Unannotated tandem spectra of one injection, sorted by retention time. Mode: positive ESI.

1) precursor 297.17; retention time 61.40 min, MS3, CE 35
mz[243.259]=3 | mz[261.297]=7 | mz[279.267]=100

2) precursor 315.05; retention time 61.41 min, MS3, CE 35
mz[213.143]=2 | mz[261.138]=4 | mz[270.089]=4 | mz[297.162]=100

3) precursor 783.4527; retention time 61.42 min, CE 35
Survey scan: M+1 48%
mz[452.655]=12 | mz[457.521]=9 | mz[468.244]=16 | mz[521.241]=10 | mz[531.404]=12 | mz[538.387]=12 | mz[557.853]=11 | mz[584.463]=17 | mz[603.572]=16 | mz[611.288]=28 | mz[623.537]=13 | mz[650.747]=16 | mz[652.337]=32 | mz[667.496]=18 | mz[674.684]=13 | mz[700.502]=33 | mz[732.409]=25 | mz[737.768]=10 | mz[739.932]=12 | mz[747.504]=17 | mz[756.098]=11 | mz[765.409]=100

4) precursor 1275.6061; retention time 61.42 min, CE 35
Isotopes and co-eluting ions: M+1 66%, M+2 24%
mz[385.331]=20 | mz[626.482]=36 | mz[988.570]=30 | mz[1019.108]=16 | mz[1030.697]=12 | mz[1138.662]=100 | mz[1150.013]=50 | mz[1150.965]=26 | mz[1162.157]=39 | mz[1169.795]=28 | mz[1199.959]=15 | mz[1221.731]=56 | mz[1256.558]=27

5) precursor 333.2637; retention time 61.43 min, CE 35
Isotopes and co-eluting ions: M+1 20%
mz[279.265]=24 | mz[297.227]=100 | mz[315.109]=66

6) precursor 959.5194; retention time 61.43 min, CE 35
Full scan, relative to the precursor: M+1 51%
mz[373.280]=56 | mz[415.679]=57 | mz[600.586]=25 | mz[617.818]=63 | mz[623.292]=32 | mz[639.489]=36 | mz[667.458]=35 | mz[697.962]=74 | mz[715.362]=30 | mz[826.659]=45 | mz[828.332]=79 | mz[829.362]=35 | mz[853.572]=38 | mz[862.701]=26 | mz[868.488]=39 | mz[894.080]=51 | mz[899.026]=65 | mz[909.100]=83 | mz[912.696]=46 | mz[925.567]=25 | mz[942.533]=78 | mz[945.045]=100

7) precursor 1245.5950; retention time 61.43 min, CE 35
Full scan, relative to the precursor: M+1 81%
mz[539.365]=14 | mz[634.420]=43 | mz[788.214]=25 | mz[901.723]=47 | mz[983.262]=95 | mz[1002.559]=15 | mz[1056.646]=37 | mz[1094.203]=100 | mz[1105.676]=67 | mz[1147.327]=63 | mz[1160.307]=41 | mz[1228.617]=34

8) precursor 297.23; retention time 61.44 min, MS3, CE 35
mz[243.264]=4 | mz[261.309]=9 | mz[279.274]=100

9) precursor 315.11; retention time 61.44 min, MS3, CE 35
mz[119.679]=4 | mz[297.312]=100

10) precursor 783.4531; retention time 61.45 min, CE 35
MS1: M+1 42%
mz[245.194]=25 | mz[334.116]=21 | mz[406.414]=27 | mz[500.078]=23 | mz[514.307]=32 | mz[531.373]=30 | mz[539.221]=21 | mz[587.598]=24 | mz[598.679]=47 | mz[635.621]=30 | mz[651.450]=61 | mz[652.501]=32 | mz[670.664]=35 | mz[713.262]=24 | mz[717.471]=63 | mz[722.163]=25 | mz[723.693]=29 | mz[731.431]=88 | mz[748.589]=24 | mz[751.248]=63 | mz[765.493]=100 | mz[768.484]=43

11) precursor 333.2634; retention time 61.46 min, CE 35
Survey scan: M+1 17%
mz[279.261]=13 | mz[297.147]=100 | mz[315.123]=58

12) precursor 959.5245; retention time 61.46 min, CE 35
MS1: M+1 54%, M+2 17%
mz[267.228]=31 | mz[610.417]=44 | mz[681.337]=34 | mz[697.475]=51 | mz[703.276]=30 | mz[715.229]=29 | mz[751.678]=33 | mz[794.598]=36 | mz[811.540]=87 | mz[828.729]=69 | mz[837.368]=36 | mz[839.422]=46 | mz[858.074]=39 | mz[883.059]=47 | mz[887.538]=42 | mz[894.823]=100 | mz[906.270]=38 | mz[916.767]=42 | mz[917.800]=26 | mz[942.133]=99 | mz[942.934]=28 | mz[946.112]=29

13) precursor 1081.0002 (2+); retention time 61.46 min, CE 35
mz[1855.103]=21 | mz[1904.115]=63 | mz[1922.028]=13 | mz[1945.408]=22 | mz[1948.441]=6 | mz[1950.178]=6 | mz[1951.594]=28 | mz[1952.420]=12 | mz[1955.355]=9 | mz[1965.794]=6 | mz[1973.777]=40 | mz[1975.678]=7 | mz[1976.932]=11 | mz[1978.019]=100 | mz[1980.880]=20 | mz[1990.866]=16 | mz[1992.036]=29 | mz[1994.026]=12 | mz[1994.717]=31 | mz[1996.545]=44 | mz[1998.286]=53 | mz[1998.936]=30

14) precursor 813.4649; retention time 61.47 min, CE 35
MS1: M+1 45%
mz[327.304]=13 | mz[377.151]=14 | mz[381.404]=16 | mz[421.417]=17 | mz[456.830]=52 | mz[457.534]=71 | mz[535.236]=13 | mz[551.504]=26 | mz[552.910]=15 | mz[579.524]=54 | mz[587.750]=16 | mz[597.356]=46 | mz[615.294]=100 | mz[633.163]=16 | mz[651.213]=18 | mz[663.999]=24 | mz[682.655]=24 | mz[683.808]=20 | mz[757.208]=29 | mz[774.794]=16 | mz[777.500]=28 | mz[795.107]=58

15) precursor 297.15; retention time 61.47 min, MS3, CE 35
mz[243.406]=3 | mz[261.282]=9 | mz[279.279]=100

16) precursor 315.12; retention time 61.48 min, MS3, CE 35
mz[279.293]=6 | mz[297.268]=100

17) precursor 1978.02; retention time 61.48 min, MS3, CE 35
mz[1823.950]=5 | mz[1836.877]=5 | mz[1840.086]=7 | mz[1885.000]=10 | mz[1896.004]=19 | mz[1908.682]=12 | mz[1919.097]=100 | mz[1920.809]=10 | mz[1921.463]=29 | mz[1927.559]=79 | mz[1932.001]=32 | mz[1948.317]=11 | mz[1950.328]=51 | mz[1955.625]=10 | mz[1956.401]=73 | mz[1959.270]=6 | mz[1962.289]=14 | mz[1964.388]=44 | mz[1968.990]=5 | mz[1971.495]=7 | mz[1972.113]=50 | mz[1973.937]=46

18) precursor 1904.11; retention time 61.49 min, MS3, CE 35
mz[1723.356]=3 | mz[1733.809]=2 | mz[1744.792]=2 | mz[1782.278]=3 | mz[1813.117]=3 | mz[1815.083]=3 | mz[1824.102]=27 | mz[1834.524]=6 | mz[1835.297]=8 | mz[1839.644]=7 | mz[1845.491]=2 | mz[1857.356]=3 | mz[1861.850]=100 | mz[1863.898]=4 | mz[1866.454]=14 | mz[1867.943]=6 | mz[1870.175]=4 | mz[1877.257]=4 | mz[1878.602]=3 | mz[1881.859]=5 | mz[1886.001]=3 | mz[1894.498]=6

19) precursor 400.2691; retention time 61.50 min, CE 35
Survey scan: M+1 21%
mz[259.190]=5 | mz[277.197]=6 | mz[295.301]=5 | mz[296.370]=8 | mz[312.275]=7 | mz[314.331]=4 | mz[324.349]=4 | mz[346.269]=7 | mz[364.344]=88 | mz[382.242]=100

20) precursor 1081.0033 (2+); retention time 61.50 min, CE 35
mz[1874.314]=4 | mz[1904.708]=2 | mz[1927.563]=2 | mz[1933.689]=3 | mz[1937.229]=3 | mz[1938.406]=5 | mz[1941.027]=11 | mz[1946.715]=7 | mz[1947.759]=4 | mz[1953.238]=2 | mz[1953.961]=100 | mz[1967.501]=14 | mz[1968.704]=7 | mz[1972.359]=3 | mz[1973.103]=7 | mz[1976.484]=7 | mz[1980.609]=3 | mz[1981.251]=4 | mz[1982.702]=6 | mz[1986.108]=19 | mz[1999.678]=3

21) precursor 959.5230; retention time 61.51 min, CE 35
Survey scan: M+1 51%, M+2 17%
mz[503.177]=36 | mz[540.470]=60 | mz[545.379]=38 | mz[633.991]=47 | mz[636.268]=37 | mz[649.379]=35 | mz[687.530]=49 | mz[765.351]=61 | mz[773.661]=72 | mz[777.000]=36 | mz[828.391]=100 | mz[846.009]=92 | mz[847.522]=65 | mz[851.979]=36 | mz[859.005]=87 | mz[878.537]=36 | mz[886.801]=59 | mz[894.438]=77 | mz[914.433]=41 | mz[915.671]=44 | mz[941.572]=70 | mz[948.654]=48

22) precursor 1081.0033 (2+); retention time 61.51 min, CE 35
mz[1911.261]=6 | mz[1912.865]=6 | mz[1926.879]=11 | mz[1928.765]=13 | mz[1937.735]=6 | mz[1943.411]=10 | mz[1952.431]=13 | mz[1959.091]=8 | mz[1966.202]=33 | mz[1967.408]=8 | mz[1968.137]=13 | mz[1969.444]=22 | mz[1970.807]=6 | mz[1973.322]=15 | mz[1976.307]=37 | mz[1979.278]=7 | mz[1980.676]=5 | mz[1985.422]=14 | mz[1989.510]=52 | mz[1993.996]=8 | mz[1995.341]=8 | mz[1998.110]=100

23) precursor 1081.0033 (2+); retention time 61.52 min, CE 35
mz[1845.915]=11 | mz[1859.005]=21 | mz[1862.750]=10 | mz[1874.834]=24 | mz[1899.968]=14 | mz[1906.180]=11 | mz[1914.193]=10 | mz[1932.959]=14 | mz[1942.609]=12 | mz[1952.259]=29 | mz[1953.759]=33 | mz[1968.753]=10 | mz[1969.784]=23 | mz[1972.522]=24 | mz[1976.197]=100 | mz[1980.024]=55 | mz[1984.332]=11 | mz[1988.917]=30 | mz[1989.853]=17 | mz[1990.669]=13 | mz[1991.448]=11 | mz[1995.010]=21

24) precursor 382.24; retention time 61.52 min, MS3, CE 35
mz[259.160]=3 | mz[277.313]=5 | mz[294.332]=5 | mz[295.093]=3 | mz[296.238]=3 | mz[336.276]=2 | mz[346.391]=5 | mz[354.277]=3 | mz[364.401]=100

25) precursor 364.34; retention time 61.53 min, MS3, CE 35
mz[118.991]=9 | mz[173.065]=9 | mz[183.892]=16 | mz[185.047]=22 | mz[187.368]=23 | mz[189.265]=10 | mz[226.219]=13 | mz[231.045]=15 | mz[241.122]=56 | mz[259.230]=52 | mz[266.334]=15 | mz[272.358]=9 | mz[277.264]=91 | mz[280.376]=15 | mz[292.184]=33 | mz[294.236]=39 | mz[300.341]=44 | mz[308.359]=35 | mz[318.391]=100 | mz[322.412]=15 | mz[336.311]=88 | mz[346.286]=78

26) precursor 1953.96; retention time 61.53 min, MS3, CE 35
mz[1684.721]=11 | mz[1790.283]=6 | mz[1816.678]=7 | mz[1827.765]=6 | mz[1836.902]=13 | mz[1841.177]=17 | mz[1864.014]=7 | mz[1885.907]=21 | mz[1886.808]=100 | mz[1891.199]=7 | mz[1899.062]=7 | mz[1906.804]=5 | mz[1911.473]=56 | mz[1913.589]=9 | mz[1916.869]=21 | mz[1928.301]=8 | mz[1933.545]=17 | mz[1938.719]=6 | mz[1941.768]=5 | mz[1946.338]=12 | mz[1948.197]=20 | mz[1949.344]=12

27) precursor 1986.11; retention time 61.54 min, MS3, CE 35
mz[1778.830]=11 | mz[1843.606]=49 | mz[1848.836]=9 | mz[1872.970]=19 | mz[1888.426]=15 | mz[1893.763]=18 | mz[1898.139]=20 | mz[1913.065]=35 | mz[1923.937]=13 | mz[1930.858]=14 | mz[1932.547]=28 | mz[1937.930]=29 | mz[1947.198]=24 | mz[1956.031]=10 | mz[1966.489]=19 | mz[1967.453]=9 | mz[1970.510]=100 | mz[1975.294]=48 | mz[1976.168]=17 | mz[1980.467]=12 | mz[1983.044]=20 | mz[1983.947]=59

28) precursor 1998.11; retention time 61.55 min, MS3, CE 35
mz[1889.128]=7 | mz[1901.618]=18 | mz[1906.292]=8 | mz[1909.031]=20 | mz[1928.647]=13 | mz[1938.079]=6 | mz[1944.133]=13 | mz[1952.055]=9 | mz[1954.521]=9 | mz[1959.116]=7 | mz[1960.187]=14 | mz[1968.685]=5 | mz[1974.229]=8 | mz[1976.266]=10 | mz[1978.766]=100 | mz[1982.271]=41 | mz[1983.521]=7 | mz[1986.611]=7 | mz[1987.492]=8 | mz[1989.287]=57 | mz[1991.526]=30 | mz[1993.688]=10

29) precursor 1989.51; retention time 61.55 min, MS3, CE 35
mz[1837.868]=20 | mz[1847.305]=46 | mz[1873.469]=8 | mz[1875.602]=9 | mz[1903.194]=16 | mz[1910.337]=11 | mz[1912.480]=6 | mz[1915.409]=6 | mz[1917.826]=19 | mz[1919.567]=13 | mz[1934.035]=57 | mz[1934.749]=54 | mz[1939.857]=24 | mz[1947.974]=8 | mz[1961.255]=14 | mz[1964.483]=39 | mz[1965.830]=6 | mz[1968.444]=7 | mz[1973.988]=16 | mz[1975.494]=9 | mz[1984.530]=9 | mz[1985.231]=100

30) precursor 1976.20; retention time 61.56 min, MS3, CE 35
mz[1848.700]=24 | mz[1860.015]=17 | mz[1860.700]=39 | mz[1878.204]=16 | mz[1893.040]=38 | mz[1905.656]=35 | mz[1921.065]=100 | mz[1927.938]=26 | mz[1929.694]=22 | mz[1930.837]=13 | mz[1943.611]=52 | mz[1948.685]=31 | mz[1952.335]=93 | mz[1956.249]=50 | mz[1958.031]=34 | mz[1959.012]=53 | mz[1960.357]=15 | mz[1962.871]=75 | mz[1965.253]=49 | mz[1966.127]=15 | mz[1971.571]=38 | mz[1973.196]=32

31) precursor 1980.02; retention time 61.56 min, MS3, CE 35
mz[1840.881]=12 | mz[1858.963]=13 | mz[1861.486]=73 | mz[1878.096]=33 | mz[1882.804]=10 | mz[1890.371]=70 | mz[1892.751]=12 | mz[1898.433]=9 | mz[1908.306]=8 | mz[1910.311]=68 | mz[1923.503]=36 | mz[1928.577]=14 | mz[1930.753]=60 | mz[1940.736]=17 | mz[1946.914]=37 | mz[1948.026]=9 | mz[1953.544]=100 | mz[1958.627]=37 | mz[1962.839]=74 | mz[1969.315]=23 | mz[1973.171]=10 | mz[1974.999]=17

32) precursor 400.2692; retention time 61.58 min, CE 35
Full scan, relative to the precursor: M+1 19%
mz[277.304]=5 | mz[295.224]=5 | mz[296.301]=6 | mz[312.237]=7 | mz[314.161]=3 | mz[346.275]=13 | mz[364.364]=75 | mz[382.285]=100

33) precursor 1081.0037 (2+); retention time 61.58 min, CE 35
mz[1853.985]=24 | mz[1927.547]=12 | mz[1932.467]=88 | mz[1933.370]=17 | mz[1940.626]=45 | mz[1943.827]=22 | mz[1944.451]=13 | mz[1956.737]=15 | mz[1961.377]=10 | mz[1964.785]=41 | mz[1966.604]=13 | mz[1967.236]=75 | mz[1971.741]=14 | mz[1975.212]=30 | mz[1978.565]=10 | mz[1979.338]=25 | mz[1982.376]=12 | mz[1986.373]=20 | mz[1988.203]=11 | mz[1991.347]=100 | mz[1995.691]=18 | mz[1999.191]=25

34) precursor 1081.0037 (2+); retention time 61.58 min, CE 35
mz[1206.531]=10 | mz[1806.818]=14 | mz[1851.508]=16 | mz[1872.760]=14 | mz[1929.449]=11 | mz[1932.582]=16 | mz[1938.267]=37 | mz[1939.319]=11 | mz[1949.397]=15 | mz[1951.087]=10 | mz[1960.028]=13 | mz[1963.677]=34 | mz[1973.335]=15 | mz[1977.267]=24 | mz[1983.890]=65 | mz[1984.856]=10 | mz[1990.037]=10 | mz[1990.687]=100 | mz[1991.952]=27 | mz[1994.234]=45 | mz[1995.708]=44 | mz[1997.407]=11

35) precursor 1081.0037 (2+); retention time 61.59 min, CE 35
mz[1710.094]=27 | mz[1910.991]=38 | mz[1915.449]=39 | mz[1922.714]=22 | mz[1933.180]=39 | mz[1934.012]=80 | mz[1946.577]=38 | mz[1952.385]=46 | mz[1957.812]=89 | mz[1965.055]=100 | mz[1970.069]=37 | mz[1974.908]=24 | mz[1976.047]=48 | mz[1978.644]=91 | mz[1979.276]=39 | mz[1980.525]=41 | mz[1984.056]=42 | mz[1987.394]=93 | mz[1988.135]=22 | mz[1991.686]=24 | mz[1997.303]=60 | mz[1999.010]=28

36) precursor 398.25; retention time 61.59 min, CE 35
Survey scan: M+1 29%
mz[207.228]=2 | mz[267.208]=15 | mz[270.010]=6 | mz[275.130]=3 | mz[284.046]=3 | mz[306.226]=7 | mz[310.218]=12 | mz[352.298]=2 | mz[362.301]=38 | mz[380.278]=100 | mz[389.156]=8

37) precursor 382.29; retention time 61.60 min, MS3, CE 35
mz[277.219]=3 | mz[294.272]=6 | mz[308.307]=2 | mz[346.324]=5 | mz[364.301]=100

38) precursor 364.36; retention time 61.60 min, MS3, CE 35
mz[131.103]=10 | mz[149.060]=20 | mz[161.197]=8 | mz[196.233]=10 | mz[203.273]=11 | mz[213.181]=11 | mz[222.096]=13 | mz[231.194]=9 | mz[241.342]=60 | mz[259.261]=80 | mz[266.260]=38 | mz[272.192]=10 | mz[277.162]=87 | mz[278.354]=21 | mz[279.934]=23 | mz[292.306]=26 | mz[294.182]=49 | mz[300.423]=29 | mz[308.267]=19 | mz[318.396]=100 | mz[336.368]=47 | mz[346.371]=98

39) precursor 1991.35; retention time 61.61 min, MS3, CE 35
mz[1799.448]=70 | mz[1842.291]=100 | mz[1891.542]=46 | mz[1908.117]=73 | mz[1914.324]=13 | mz[1923.677]=92 | mz[1926.769]=13 | mz[1930.621]=15 | mz[1941.552]=28 | mz[1944.785]=23 | mz[1947.583]=32 | mz[1952.049]=69 | mz[1953.594]=21 | mz[1954.283]=58 | mz[1963.256]=31 | mz[1970.408]=24 | mz[1971.706]=29 | mz[1976.427]=47 | mz[1978.065]=96 | mz[1979.137]=45 | mz[1982.918]=24 | mz[1985.714]=12

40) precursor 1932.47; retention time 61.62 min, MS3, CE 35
mz[1607.107]=4 | mz[1646.934]=8 | mz[1670.483]=4 | mz[1814.961]=3 | mz[1832.142]=12 | mz[1835.016]=7 | mz[1840.766]=20 | mz[1861.049]=19 | mz[1874.221]=5 | mz[1877.336]=3 | mz[1878.876]=11 | mz[1882.706]=8 | mz[1885.675]=6 | mz[1887.262]=5 | mz[1893.108]=9 | mz[1894.457]=5 | mz[1918.964]=26 | mz[1920.834]=6 | mz[1924.283]=9 | mz[1926.289]=3 | mz[1927.833]=100 | mz[1930.897]=3

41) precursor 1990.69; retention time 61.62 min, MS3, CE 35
mz[1798.714]=8 | mz[1825.553]=4 | mz[1831.766]=7 | mz[1837.162]=5 | mz[1855.883]=4 | mz[1876.639]=4 | mz[1885.855]=5 | mz[1892.069]=12 | mz[1927.649]=5 | mz[1929.052]=15 | mz[1932.152]=16 | mz[1935.044]=9 | mz[1937.208]=100 | mz[1941.876]=4 | mz[1949.448]=16 | mz[1952.714]=17 | mz[1954.344]=16 | mz[1970.650]=8 | mz[1980.005]=10 | mz[1982.034]=14 | mz[1986.754]=11 | mz[1988.924]=6

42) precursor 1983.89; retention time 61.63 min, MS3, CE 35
mz[1780.060]=16 | mz[1803.935]=21 | mz[1872.269]=24 | mz[1890.426]=13 | mz[1891.424]=37 | mz[1906.086]=33 | mz[1906.912]=100 | mz[1911.909]=16 | mz[1912.588]=35 | mz[1923.073]=18 | mz[1924.765]=56 | mz[1926.109]=62 | mz[1954.410]=41 | mz[1955.498]=49 | mz[1957.587]=13 | mz[1960.425]=15 | mz[1962.485]=31 | mz[1964.427]=25 | mz[1967.097]=54 | mz[1972.596]=35 | mz[1977.706]=15 | mz[1979.852]=36

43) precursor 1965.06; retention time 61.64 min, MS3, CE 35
mz[1816.167]=18 | mz[1818.790]=21 | mz[1866.902]=24 | mz[1880.190]=16 | mz[1881.323]=37 | mz[1896.472]=19 | mz[1899.507]=16 | mz[1905.691]=22 | mz[1910.327]=12 | mz[1913.748]=10 | mz[1927.342]=71 | mz[1934.044]=9 | mz[1935.344]=90 | mz[1939.218]=44 | mz[1940.303]=100 | mz[1942.323]=15 | mz[1946.141]=8 | mz[1947.885]=28 | mz[1950.017]=22 | mz[1957.563]=36 | mz[1958.896]=18 | mz[1959.744]=85

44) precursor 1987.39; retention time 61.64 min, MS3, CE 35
mz[1788.104]=9 | mz[1809.567]=8 | mz[1820.205]=9 | mz[1829.009]=11 | mz[1872.608]=8 | mz[1888.495]=7 | mz[1894.728]=9 | mz[1927.747]=16 | mz[1933.663]=8 | mz[1939.990]=18 | mz[1941.113]=10 | mz[1941.980]=22 | mz[1946.843]=60 | mz[1954.823]=62 | mz[1959.681]=100 | mz[1964.441]=20 | mz[1969.641]=8 | mz[1974.741]=8 | mz[1977.604]=23 | mz[1982.359]=42 | mz[1984.688]=11 | mz[1985.326]=60

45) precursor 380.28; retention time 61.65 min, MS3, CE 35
mz[206.930]=2 | mz[239.087]=2 | mz[275.293]=9 | mz[304.368]=2 | mz[318.174]=5 | mz[334.287]=6 | mz[335.914]=2 | mz[352.739]=5 | mz[362.364]=100

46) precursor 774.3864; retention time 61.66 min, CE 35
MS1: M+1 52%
mz[263.060]=3 | mz[337.167]=10 | mz[347.047]=4 | mz[365.237]=30 | mz[410.339]=18 | mz[494.231]=5 | mz[512.235]=100 | mz[642.316]=3 | mz[756.375]=5

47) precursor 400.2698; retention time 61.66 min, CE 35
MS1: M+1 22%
mz[241.190]=4 | mz[259.256]=4 | mz[277.287]=5 | mz[294.202]=2 | mz[295.257]=2 | mz[296.310]=6 | mz[312.267]=6 | mz[314.286]=4 | mz[346.399]=9 | mz[364.299]=72 | mz[382.258]=100

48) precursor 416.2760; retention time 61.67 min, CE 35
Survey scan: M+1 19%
mz[210.061]=3 | mz[273.272]=25 | mz[299.158]=60 | mz[370.206]=32 | mz[380.370]=3 | mz[398.263]=100

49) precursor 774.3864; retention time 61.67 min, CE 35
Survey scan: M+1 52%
mz[263.169]=3 | mz[337.163]=5 | mz[347.144]=4 | mz[348.258]=4 | mz[365.095]=32 | mz[366.246]=29 | mz[410.266]=11 | mz[411.300]=3 | mz[426.119]=3 | mz[494.381]=4 | mz[495.319]=8 | mz[497.230]=3 | mz[512.166]=100 | mz[513.180]=92 | mz[552.567]=3 | mz[610.153]=3 | mz[635.454]=6 | mz[666.637]=4 | mz[687.776]=7 | mz[707.614]=4 | mz[743.584]=4 | mz[757.245]=17

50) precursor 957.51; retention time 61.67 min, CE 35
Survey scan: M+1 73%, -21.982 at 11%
mz[473.263]=14 | mz[543.339]=13 | mz[565.641]=16 | mz[593.837]=11 | mz[679.314]=17 | mz[764.520]=100 | mz[791.378]=11 | mz[795.511]=15 | mz[810.709]=12 | mz[825.932]=22 | mz[828.306]=19 | mz[834.275]=12 | mz[843.536]=16 | mz[881.833]=22 | mz[899.884]=31 | mz[900.505]=11 | mz[903.517]=13 | mz[913.580]=31 | mz[914.884]=48 | mz[935.230]=20 | mz[938.900]=35 | mz[948.104]=42

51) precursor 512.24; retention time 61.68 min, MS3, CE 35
mz[337.165]=11 | mz[346.991]=2 | mz[365.188]=100 | mz[494.314]=12

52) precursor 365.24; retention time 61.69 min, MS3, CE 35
mz[190.297]=6 | mz[337.263]=100

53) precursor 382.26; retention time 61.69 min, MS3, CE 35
mz[259.219]=4 | mz[277.294]=7 | mz[294.393]=3 | mz[295.139]=2 | mz[296.204]=3 | mz[306.100]=2 | mz[334.492]=2 | mz[336.232]=5 | mz[346.439]=5 | mz[364.302]=100

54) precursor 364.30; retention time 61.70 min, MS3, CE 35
mz[148.215]=9 | mz[171.175]=8 | mz[199.118]=10 | mz[215.490]=10 | mz[226.321]=10 | mz[238.062]=9 | mz[241.178]=10 | mz[246.500]=11 | mz[254.213]=34 | mz[259.228]=49 | mz[268.288]=14 | mz[270.118]=24 | mz[277.359]=42 | mz[278.368]=9 | mz[280.502]=12 | mz[283.094]=8 | mz[294.296]=20 | mz[300.467]=15 | mz[308.350]=23 | mz[318.412]=100 | mz[336.392]=29 | mz[346.334]=34

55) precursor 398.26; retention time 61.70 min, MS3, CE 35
mz[169.938]=2 | mz[210.042]=20 | mz[254.115]=22 | mz[272.179]=15 | mz[352.305]=15 | mz[370.258]=100 | mz[379.765]=4 | mz[380.395]=10

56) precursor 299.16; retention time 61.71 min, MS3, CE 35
mz[173.096]=12 | mz[210.092]=100 | mz[227.192]=7

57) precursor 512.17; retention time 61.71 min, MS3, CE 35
mz[337.214]=19 | mz[365.157]=100 | mz[484.254]=3 | mz[494.319]=11

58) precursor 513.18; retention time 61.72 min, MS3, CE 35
mz[337.142]=9 | mz[338.196]=16 | mz[347.186]=4 | mz[348.357]=3 | mz[365.097]=75 | mz[366.143]=100 | mz[467.442]=2 | mz[494.138]=5 | mz[495.263]=15

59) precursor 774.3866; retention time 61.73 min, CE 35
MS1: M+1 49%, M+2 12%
mz[263.166]=3 | mz[337.194]=9 | mz[347.192]=4 | mz[365.127]=30 | mz[410.256]=17 | mz[493.811]=2 | mz[494.430]=3 | mz[512.175]=100 | mz[755.937]=3

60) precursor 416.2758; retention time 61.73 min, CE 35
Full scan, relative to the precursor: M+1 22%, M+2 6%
mz[210.078]=3 | mz[273.182]=21 | mz[299.230]=51 | mz[370.228]=32 | mz[398.228]=100

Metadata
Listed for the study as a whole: food metagenome, blank sample
Instrument: LTQ-FT (Thermo Fisher Scientific)
This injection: food: Natto; organism: food metagenome
Dataset: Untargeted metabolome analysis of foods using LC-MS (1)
